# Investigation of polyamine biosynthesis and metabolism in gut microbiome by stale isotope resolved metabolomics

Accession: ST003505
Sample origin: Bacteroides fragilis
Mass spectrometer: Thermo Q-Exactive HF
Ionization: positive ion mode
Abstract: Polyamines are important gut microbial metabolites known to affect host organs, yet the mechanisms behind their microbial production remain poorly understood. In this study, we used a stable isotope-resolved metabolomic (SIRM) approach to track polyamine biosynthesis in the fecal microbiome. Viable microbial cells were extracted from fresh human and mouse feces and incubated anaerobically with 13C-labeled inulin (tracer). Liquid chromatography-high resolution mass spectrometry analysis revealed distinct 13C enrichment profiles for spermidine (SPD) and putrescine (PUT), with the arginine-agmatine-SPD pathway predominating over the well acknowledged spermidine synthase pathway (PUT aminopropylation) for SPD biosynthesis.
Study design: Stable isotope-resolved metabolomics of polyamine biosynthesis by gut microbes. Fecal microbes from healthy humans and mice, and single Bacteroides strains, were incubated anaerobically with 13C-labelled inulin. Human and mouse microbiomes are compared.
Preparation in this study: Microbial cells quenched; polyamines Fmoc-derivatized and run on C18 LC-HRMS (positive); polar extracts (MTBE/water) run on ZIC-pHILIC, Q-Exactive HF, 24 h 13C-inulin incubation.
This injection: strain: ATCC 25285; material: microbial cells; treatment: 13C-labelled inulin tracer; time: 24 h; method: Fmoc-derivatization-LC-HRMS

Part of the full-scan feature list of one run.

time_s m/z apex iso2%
2 115.1121 9.7e5 -
4 101.0795 1.6e6 -
8 129.1276 7.6e5 -
10 149.0235 3.9e6 -
10 121.0651 3.2e6 -
10 279.1592 7.7e5 -
11 92.0626 9.5e5 -
14 101.0965 8.5e5 -
15 101.0796 1.6e6 -
15 107.0495 9.9e5 -
16 149.0235 3.9e6 -
16 121.0651 3.1e6 -
16 81.0705 1.0e6 -
18 91.0548 2.3e6 -
18 115.1123 8.7e5 -
22 92.0626 1.1e6 -
23 149.0234 3.9e6 -
23 107.0495 9.2e5 -
23 121.0650 2.7e6 -
26 107.0496 1.1e6 -
26 99.0809 7.7e5 -
27 92.0626 1.1e6 -
28 149.0235 4.0e6 -
29 101.0796 1.5e6 -
29 115.1121 1.0e6 -
29 109.1016 9.1e5 -
30 119.0858 9.2e5 -
30 95.0860 9.2e5 -
32 130.1592 1.9e6 -
32 171.1493 1.9e6 -
32 99.0558 1.2e6 -
32 361.2222 9.3e5 -
32 329.1596 8.7e5 -
32 178.0779 8.6e5 -
33 100.0399 5.5e6 -
34 121.0651 4.2e6 -
34 143.9592 1.9e6 -
34 97.9693 1.7e6 -
34 140.9618 1.6e6 -
34 100.1125 1.0e6 -
34 148.9772 7.6e6 -
34 182.9854 7.5e6 -
34 128.9510 6.2e6 -
34 159.9693 5.4e6 -
34 131.9745 3.4e6 -
34 117.9599 2.2e6 -
34 184.9858 2.2e6 -
34 172.9773 1.9e6 -
34 200.9725 1.8e6 -
34 112.9672 1.7e6 -
34 199.9881 1.2e6 -
34 303.8840 9.1e5 -
34 223.9196 8.0e5 -
34 251.9145 8.0e5 -
35 176.9721 2.6e6 -
35 108.5179 2.4e6 -
35 109.5157 8.1e5 -
35 154.9904 3.3e6 -
35 86.0607 1.6e6 -
35 98.0605 9.4e5 -
36 102.0135 8.0e6 -
36 82.5377 1.0e6 -
36 84.9603 2.7e6 -
37 99.5316 2.8e6 -
38 141.9588 4.4e6 -
38 198.0011 1.8e6 -
39 97.0081 2.0e6 -
39 78.9977 1.9e6 -
39 159.0063 1.0e6 -
40 197.0599 1.2e6 -
40 199.0296 7.7e5 -
40 130.9666 3.4e6 -
41 97.0081 2.0e6 -
41 222.9611 8.9e5 -
42 90.5264 4.6e6 -
42 148.0186 3.7e6 -
42 125.9865 3.7e6 -
42 99.5316 3.5e6 -
42 82.5377 1.5e6 -
42 143.9970 1.1e6 -
42 207.9855 9.0e5 -
42 167.0130 8.2e5 -
42 115.9644 1.1e6 -
43 84.9603 2.7e6 -
43 139.9823 8.9e5 -
43 176.0136 2.5e6 -
43 101.0795 2.3e6 -
43 97.0084 1.5e6 -
43 149.9530 1.3e6 -
43 151.9498 9.0e5 63
44 106.9924 1.5e6 -
48 224.9564 9.8e5 -
49 122.0579 3.8e6 -
49 196.9615 2.7e6 -
49 140.0683 2.0e6 -
49 157.1700 9.2e5 -
49 288.9220 1.6e6 -
49 168.9665 1.1e6 -
49 220.9347 9.1e5 -
49 304.8945 8.4e5 -
51 122.0578 5.8e6 -
52 301.1412 1.7e6 -
52 185.1150 1.3e6 -
53 114.0664 3.3e6 -
53 600.8824 1.7e6 -
53 217.0473 1.3e6 -
53 907.3303 1.5e6 -
54 974.8130 7.8e6 4
54 737.3581 2.6e6 -
54 139.0502 2.3e6 -
54 669.3710 1.9e6 -
54 812.8315 1.4e6 -
54 880.8191 1.2e6 -
54 231.0854 9.9e5 -
54 78.0945 9.6e5 -
55 872.8317 7.2e6 -
55 771.3525 3.1e6 -
55 744.8446 2.0e6 -
55 582.8625 1.3e6 -
55 718.8371 1.2e6 -
55 304.8705 1.1e6 -
55 668.8695 8.0e6 -
55 136.0483 5.1e6 -
55 940.8192 4.0e6 -
55 446.8878 2.7e6 12
55 378.9003 2.5e6 -
55 703.3651 2.5e6 -
55 839.3397 2.4e6 -
55 805.3465 2.4e6 -
55 228.1457 1.9e6 -
55 514.8754 1.6e6 -
55 710.8498 1.5e6 10
55 676.8572 1.4e6 -
55 941.3236 1.4e6 -
55 214.1298 1.2e6 -
55 635.3767 1.2e6 -
55 650.8502 1.2e6 -
55 786.8244 1.0e6 -
55 85.6485 8.9e5 -
55 948.8069 8.8e5 -
55 854.8119 8.7e5 -
55 310.9128 8.7e5 -
55 975.3171 8.3e5 -
56 242.9255 7.3e6 7
56 130.0977 2.3e6 -
56 778.8379 2.0e6 -
56 873.3361 1.9e6 -
56 109.1241 1.9e6 -
56 846.8250 1.9e6 -
56 132.1133 1.5e6 -
56 226.9647 1.4e6 -
56 370.1599 1.3e6 -
56 226.9621 1.1e6 -
56 159.9675 8.7e5 -
56 914.8125 8.2e5 -
57 114.0666 6.8e6 -
57 257.1009 3.6e6 -
57 110.0580 2.3e6 -
57 173.1399 1.9e6 -
58 136.0619 4.1e6 -
58 202.1803 2.3e6 -
58 737.3739 1.9e6 -
58 771.3680 1.6e6 -
58 104.0711 1.3e6 -
58 567.9227 6.6e6 -
58 635.9101 6.2e6 -
58 703.8979 5.2e6 -
58 771.8856 4.9e6 -
58 839.8748 3.2e6 -
58 907.8640 1.8e6 -
58 975.8512 1.2e6 -
58 737.8921 1.0e6 -
59 139.0503 4.9e6 -
59 235.1191 4.0e6 -
59 162.0502 1.7e6 -
59 290.0863 1.4e6 -
59 208.0695 1.1e6 -
59 265.9829 9.0e5 -
59 168.1133 7.6e5 -
60 363.9605 6.3e6 -
60 704.9317 2.6e6 -
60 110.0604 2.6e6 -
60 772.9205 2.2e6 -
60 840.9093 1.7e6 -
60 311.9470 1.6e6 -
60 126.0552 1.2e6 -
60 181.0098 1.2e6 -
60 312.0407 1.2e6 -
60 237.1348 1.1e6 -
60 346.0252 8.6e5 -
60 908.8983 8.3e5 -
60 124.0391 8.0e5 -
60 500.9695 7.8e6 -
60 432.9821 7.7e6 -
60 568.9569 6.6e6 -
60 636.9441 3.2e6 -
60 773.9546 1.7e6 -
60 197.0048 1.5e6 -
60 174.0140 8.7e5 -
60 909.9305 8.3e5 -
61 637.9781 4.6e6 -
61 118.0866 4.1e6 -
61 158.0636 2.2e6 -
61 227.9857 1.6e6 -
61 166.0727 1.3e6 -
61 841.9426 9.6e5 -
61 569.9910 6.7e6 -
61 176.0660 3.8e6 -
61 705.9658 2.4e6 -
61 774.9885 1.8e6 -
61 381.0623 1.5e6 -
61 156.9986 1.3e6 -
61 415.0467 1.2e6 -
61 842.9771 8.9e5 -
61 334.0138 8.3e5 -
62 639.0123 7.9e6 -
62 502.0037 7.4e6 -
62 707.0000 4.7e6 -
62 210.0503 3.1e6 -
62 273.1322 2.1e6 -
62 161.0186 1.6e6 -
62 844.0102 1.5e6 -
62 913.0311 1.1e6 -
62 313.0748 1.1e6 -
62 380.9687 8.9e5 -
62 145.0296 8.4e5 -
62 268.1042 3.4e6 -
62 221.0900 2.9e6 -
62 283.1054 2.1e6 -
62 347.0593 1.6e6 -
62 450.0839 1.2e6 -
62 149.0187 7.7e5 -
63 776.0215 5.3e6 -
63 230.1753 2.4e6 -
63 160.9955 1.8e6 -
63 449.9900 1.4e6 -
63 587.0929 1.0e6 -
63 207.0743 1.0e6 -
63 448.0318 9.3e5 -
63 272.0255 8.8e5 -
63 176.9756 8.0e5 -
64 435.0201 6.8e6 -
64 412.0342 5.2e6 -
64 124.0396 2.1e6 -
64 312.9811 2.0e6 -
64 356.1371 1.9e6 -
64 177.9704 1.4e6 -
64 586.9991 1.3e6 -
64 427.5994 1.2e6 -
64 722.0497 1.1e6 -
64 289.6910 9.3e5 -
64 312.0320 8.7e5 -
64 879.0360 8.0e5 -
64 152.0682 1.0e6 -
64 295.5301 8.8e5 -
65 389.2540 1.4e6 -
65 266.1822 9.1e5 -
65 307.1031 7.6e5 -
65 227.0792 4.8e6 -
65 292.1923 4.3e6 -
65 275.0252 4.3e6 -
65 150.0585 3.5e6 -
65 358.0988 1.9e6 -
65 230.1582 1.8e6 -
65 386.1300 1.6e6 -
65 391.7456 1.5e6 -
65 530.2976 1.5e6 -
65 313.7987 1.3e6 -
65 420.1146 1.3e6 -
65 585.0411 1.1e6 -
65 218.2117 1.1e6 -
65 435.0365 1.0e6 -
65 386.0702 1.0e6 -
65 256.1770 9.3e5 -
65 436.1095 9.1e5 -
65 498.8041 9.0e5 -
65 169.0763 8.9e5 -
65 175.0229 8.8e5 -
65 331.7069 8.1e5 -
65 154.0476 8.1e5 -
65 314.6981 8.0e5 -
65 182.0817 8.0e5 -
65 724.1013 7.9e5 -
66 250.1164 7.2e6 -
66 300.1991 5.7e6 -
66 320.7003 5.4e6 -
66 234.0851 5.2e6 -
66 311.1756 4.6e6 -
66 421.1094 4.2e6 -
66 484.0683 3.6e6 -
66 159.9921 3.3e6 -
66 292.4432 3.2e6 -
66 344.2071 3.1e6 -
66 290.5910 3.0e6 -
66 209.1261 3.0e6 -
66 215.1393 2.8e6 -
66 267.0776 2.8e6 -
66 162.0024 2.7e6 -
66 299.1005 2.5e6 -
66 236.1008 2.4e6 -
66 401.1413 2.4e6 -
66 311.0228 2.4e6 -
66 621.0772 2.2e6 -
66 197.0897 2.0e6 -
66 325.1913 2.0e6 -
66 129.0661 2.0e6 -
66 328.2029 1.9e6 -
66 131.0494 1.9e6 -
66 388.1093 1.8e6 -
66 263.6844 1.7e6 -
66 758.0860 1.7e6 -
66 149.0599 1.6e6 -
66 427.2661 1.5e6 -
66 159.9886 1.5e6 -
66 424.1070 1.4e6 -
66 356.9618 1.4e6 -
66 211.1330 1.3e6 -
66 249.0612 1.3e6 -
66 252.1660 1.3e6 -
66 380.8860 1.2e6 -
66 362.9870 1.2e6 -
66 322.1374 1.1e6 -
66 133.0320 1.1e6 -
66 273.0824 1.1e6 -
66 547.1009 1.0e6 -
66 386.0936 1.0e6 -
66 660.0878 9.8e5 -
66 137.1075 9.8e5 -
66 281.4368 9.8e5 -
66 895.0946 9.3e5 -
66 160.1386 8.9e5 -
66 243.1832 8.8e5 -
66 248.1009 8.7e5 -
66 151.1232 8.2e5 -
66 391.9966 8.0e5 -
66 557.1238 7.7e5 -
66 251.1505 7.9e6 -
66 270.1926 7.5e6 18
66 265.1161 7.5e6 -
66 137.0460 7.2e6 -
66 393.2098 6.8e6 -
66 298.1165 6.1e6 -
66 349.1834 5.6e6 -
66 387.1251 5.4e6 -
66 305.1573 4.6e6 -
66 251.1004 4.5e6 -
66 320.9511 3.7e6 -
66 481.2624 3.7e6 -
66 371.0939 3.5e6 -
66 313.3974 3.2e6 -
66 360.1922 3.2e6 -
66 279.1342 3.1e6 -
66 285.1211 3.0e6 -
66 304.1770 2.9e6 -
66 709.0359 2.7e6 -
66 435.1254 2.6e6 -
66 328.2230 2.3e6 -
66 525.2885 2.1e6 -
66 410.0914 1.9e6 -
66 373.1097 1.8e6 -
66 523.0793 1.8e6 -
66 452.2259 1.6e6 -
66 164.1072 1.6e6 -
66 557.9909 1.6e6 -
66 257.1800 1.4e6 -
66 245.1862 1.4e6 -
66 328.4537 1.4e6 -
66 187.1444 1.3e6 -
66 363.2378 1.3e6 -
66 569.3148 1.2e6 -
66 385.2446 1.2e6 -
66 183.0918 1.2e6 -
66 495.1077 1.2e6 -
66 304.1929 1.1e6 -
66 240.1343 1.1e6 -
66 389.5884 1.1e6 -
66 565.0083 1.0e6 -
66 228.2324 9.9e5 -
66 370.2340 9.7e5 -
66 279.1706 9.3e5 -
66 443.9715 9.2e5 -
66 589.2348 9.1e5 -
66 561.1163 9.0e5 -
66 191.1545 8.8e5 -
66 166.0799 8.3e5 -
66 308.5288 8.3e5 -
66 202.1440 7.9e5 -
66 426.2026 7.6e5 -
67 103.0547 7.6e6 -
67 284.1008 7.1e6 -
67 294.8613 5.3e6 -
67 332.8718 5.2e6 -
67 264.1321 4.8e6 -
67 261.1312 4.1e6 -
67 249.0848 3.0e6 -
67 402.1251 2.7e6 -
67 314.1965 2.2e6 -
67 146.0602 2.1e6 -
67 145.0497 2.1e6 -
67 290.7917 2.0e6 -
